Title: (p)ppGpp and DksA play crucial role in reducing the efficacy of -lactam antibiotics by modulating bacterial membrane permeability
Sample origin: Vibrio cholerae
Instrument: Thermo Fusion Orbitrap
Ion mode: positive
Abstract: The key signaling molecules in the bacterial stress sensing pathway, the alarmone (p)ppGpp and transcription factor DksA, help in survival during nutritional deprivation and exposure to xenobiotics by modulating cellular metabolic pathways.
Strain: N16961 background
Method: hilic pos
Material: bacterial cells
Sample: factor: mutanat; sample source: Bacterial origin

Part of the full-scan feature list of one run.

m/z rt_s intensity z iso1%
615.912 433 5.3e4 - -
246.933 433 5.2e4 - -
492.942 433 5.1e4 - -
727.438 433 4.8e4 2 108
804.946 433 4.4e4 - -
187.027 433 4.1e4 - -
809.441 433 4.0e4 2 155
105.006 433 3.8e4 - -
162.951 433 3.4e4 - -
574.910 433 3.4e4 - -
598.990 433 3.3e4 - -
950.964 434 8.0e4 - -
633.454 434 8.0e4 2 48
551.451 434 7.9e4 2 36
592.453 434 7.5e4 - -
240.967 434 7.4e4 - -
80.948 434 6.9e4 - -
707.949 434 6.5e4 - -
510.450 434 5.9e4 - -
931.944 434 5.8e4 - -
328.954 434 5.5e4 - -
830.952 434 5.2e4 - -
879.464 434 5.2e4 - -
737.470 434 5.1e4 2 54
608.950 434 5.0e4 - -
584.943 434 5.0e4 - -
871.954 434 5.0e4 - -
924.939 434 4.8e4 - -
492.960 434 4.8e4 - -
696.468 434 4.7e4 - -
920.465 434 4.7e4 - -
543.942 434 4.2e4 - -
322.970 434 4.1e4 - -
860.474 434 3.9e4 - -
819.474 434 3.8e4 - -
661.932 434 3.8e4 - -
953.957 434 3.6e4 - -
891.444 434 3.6e4 2 85
850.442 434 3.6e4 - -
868.960 434 3.6e4 - -
527.978 434 3.4e4 - -
272.006 434 3.2e4 - -
532.463 434 3.0e4 - -
908.484 436 7.9e4 - -
748.949 436 6.7e4 - -
742.967 436 6.7e4 - -
268.957 436 5.8e4 - -
941.977 436 5.8e4 - -
410.957 436 5.6e4 - -
649.952 436 5.2e4 - -
268.740 436 4.6e4 - -
778.472 436 4.6e4 - -
404.973 436 4.5e4 - -
655.467 436 4.3e4 - -
901.477 436 4.3e4 - -
270.978 436 4.1e4 - -
731.956 436 3.9e4 - -
573.465 436 3.8e4 - -
961.466 436 3.5e4 - -
269.260 436 3.2e4 - -
630.918 436 3.1e4 - -
712.920 436 3.1e4 - -
758.982 436 3.0e4 - -
679.474 436 2.6e4 - -
203.081 436 2.0e4 - -
744.979 438 6.8e4 - -
719.975 438 5.9e4 - -
982.980 438 5.4e4 - -
486.977 438 4.7e4 - -
568.979 438 4.3e4 - -
574.963 438 4.2e4 - -
502.971 438 4.1e4 - -
650.982 438 2.6e4 - -
268.944 439 7.6e4 - -
637.971 439 6.4e4 - -
186.964 439 4.5e4 - -
667.004 439 2.6e4 - -
786.983 441 8.0e4 - -
553.975 441 4.2e4 - -
478.979 441 4.0e4 - -
555.000 441 3.7e4 - -
614.466 441 3.1e4 - -
474.001 441 3.1e4 - -
820.973 441 1.9e4 - -
255.157 443 6.7e4 - -
930.498 443 5.1e4 - -
801.977 443 3.7e4 - -
301.141 443 2.3e4 - -
573.969 443 2.2e4 - -
351.081 445 3.7e4 - -
789.995 445 3.6e4 - -
185.115 445 3.1e4 - -
635.977 445 3.0e4 - -
186.966 445 3.0e4 - -
720.476 445 2.8e4 - -
623.996 445 2.0e4 - -
269.054 446 8.0e4 - -
590.003 446 7.9e4 2 48
684.488 446 7.8e4 2 50
807.493 446 7.7e4 - -
959.017 446 7.3e4 - -
754.511 446 7.3e4 2 55
949.486 446 7.1e4 - -
631.507 446 6.9e4 - -
970.998 446 6.5e4 - -
889.496 446 5.9e4 - -
467.102 446 5.5e4 1 42
918.517 446 5.1e4 - -
269.040 446 4.6e4 - -
187.027 446 4.5e4 - -
707.991 446 4.3e4 - -
959.519 446 4.0e4 - -
105.006 446 4.0e4 - -
971.499 446 3.8e4 - -
434.984 446 2.1e4 - -
106.997 448 7.6e4 - -
877.516 448 6.1e4 - -
848.494 448 5.9e4 - -
625.990 448 5.5e4 - -
269.257 448 5.4e4 - -
215.125 448 4.9e4 - -
349.261 448 4.4e4 - -
352.756 448 4.2e4 - -
556.511 448 4.1e4 - -
430.621 448 4.0e4 - -
104.979 448 3.7e4 - -
543.982 448 3.1e4 - -
187.145 448 3.0e4 - -
104.707 448 2.9e4 - -
105.056 448 2.6e4 - -
687.001 450 7.9e4 - -
769.003 450 7.6e4 - -
699.483 450 6.9e4 - -
740.484 450 5.2e4 - -
863.489 450 2.7e4 - -
204.967 452 7.2e4 - -
348.926 453 5.6e4 - -
202.943 453 5.4e4 - -
129.957 453 3.0e4 - -
318.900 455 7.4e4 - -
292.876 455 6.9e4 - -
226.905 455 6.4e4 - -
340.882 455 5.6e4 - -
402.882 455 3.4e4 - -
296.918 455 3.1e4 - -
258.936 455 2.9e4 - -
424.864 455 2.7e4 - -
486.865 455 2.6e4 - -
438.859 455 2.5e4 - -
294.874 455 2.4e4 - -
262.981 455 2.3e4 - -
252.928 455 2.2e4 - -
186.912 455 2.2e4 - -
228.902 455 1.5e4 - -
184.920 457 7.4e4 - -
136.940 457 7.3e4 - -
290.884 457 5.6e4 - -
308.850 457 4.9e4 - -
142.948 457 3.8e4 - -
334.874 457 3.8e4 - -
414.815 457 1.8e4 - -
310.848 457 1.7e4 - -
180.978 457 1.7e4 - -
282.897 457 1.5e4 - -
392.833 457 1.2e4 - -
476.815 457 1.2e4 - -
644.779 457 8.7e3 - -
496.818 457 8.6e3 - -
558.831 457 8.2e3 - -
80.954 457 7.6e3 - -
286.886 457 6.8e3 - -
430.846 457 6.3e3 - -
350.840 457 6.1e3 - -
536.836 457 6.1e3 - -
680.756 457 5.6e3 - -
534.773 457 4.8e3 - -
242.879 459 3.4e4 - -
131.118 459 2.8e4 - -
306.858 459 1.8e4 - -
284.863 459 1.6e4 - -
348.869 459 1.6e4 - -
454.833 459 1.5e4 - -
348.843 459 1.5e4 - -
372.830 459 1.3e4 - -
480.857 459 1.2e4 - -
244.876 459 1.2e4 - -
286.868 459 1.0e4 - -
368.806 459 1.0e4 - -
406.802 459 7.7e3 - -
186.918 459 5.9e3 - -
432.786 459 4.9e3 - -
664.796 459 4.8e3 - -
324.824 460 3.0e4 - -
300.837 460 2.0e4 - -
350.848 460 1.6e4 - -
127.123 460 1.3e4 - -
364.817 460 1.0e4 - -
434.830 460 1.0e4 - -
286.860 460 8.5e3 - -
512.792 460 7.7e3 - -
